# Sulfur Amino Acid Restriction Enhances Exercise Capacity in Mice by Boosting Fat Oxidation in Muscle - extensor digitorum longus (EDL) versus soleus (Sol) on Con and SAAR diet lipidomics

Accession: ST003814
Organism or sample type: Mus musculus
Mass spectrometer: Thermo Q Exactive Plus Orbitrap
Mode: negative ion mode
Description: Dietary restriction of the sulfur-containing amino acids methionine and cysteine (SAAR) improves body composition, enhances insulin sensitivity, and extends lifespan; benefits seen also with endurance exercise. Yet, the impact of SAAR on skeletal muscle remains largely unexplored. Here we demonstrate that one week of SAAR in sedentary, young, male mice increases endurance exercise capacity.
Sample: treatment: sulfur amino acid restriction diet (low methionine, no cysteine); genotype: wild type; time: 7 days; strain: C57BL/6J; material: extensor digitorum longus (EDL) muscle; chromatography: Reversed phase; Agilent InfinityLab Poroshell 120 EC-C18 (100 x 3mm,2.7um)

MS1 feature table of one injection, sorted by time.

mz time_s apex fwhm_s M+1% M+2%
298.193 593 1.1e5 7 - -
657.510 593 1.1e5 6 - -
739.585 593 1.0e5 10 - -
407.220 593 9.7e4 11 - -
435.311 593 8.7e4 15 - -
359.259 593 8.6e4 8 - -
479.410 594 3.3e5 29 31 -
439.379 594 2.7e5 14 36 -
350.176 594 2.0e5 8 - -
383.317 594 2.0e5 11 - -
678.981 594 1.9e5 146 - -
361.173 594 1.2e5 14 - -
451.343 594 1.0e5 11 - -
450.196 594 8.9e4 6 - -
523.473 594 8.4e4 20 - -
359.177 596 3.4e5 21 - -
864.561 597 1.6e5 21 55 -
848.566 597 1.0e5 7 - -
462.059 597 9.6e4 7 - -
219.845 597 9.5e4 20 - -
553.483 597 9.3e4 18 - -
409.368 598 6.4e5 14 32 -
993.860 598 5.8e5 7 64 20
530.197 598 3.2e5 17 40 -
679.631 598 2.5e5 6 - -
507.311 598 1.3e5 21 - -
725.641 600 6.4e5 8 51 -
793.628 600 4.6e5 8 40 -
386.195 600 3.9e5 18 17 -
485.348 600 2.9e5 8 43 -
819.649 600 2.3e5 8 67 -
786.639 600 2.1e5 7 - -
491.410 600 1.8e5 11 42 -
821.659 600 1.8e5 7 - -
547.226 600 1.7e5 17 - -
842.477 600 1.5e5 7 - -
315.253 600 1.3e5 10 - -
837.625 600 1.2e5 10 - -
437.192 600 1.1e5 17 - -
479.097 600 9.1e4 7 - -
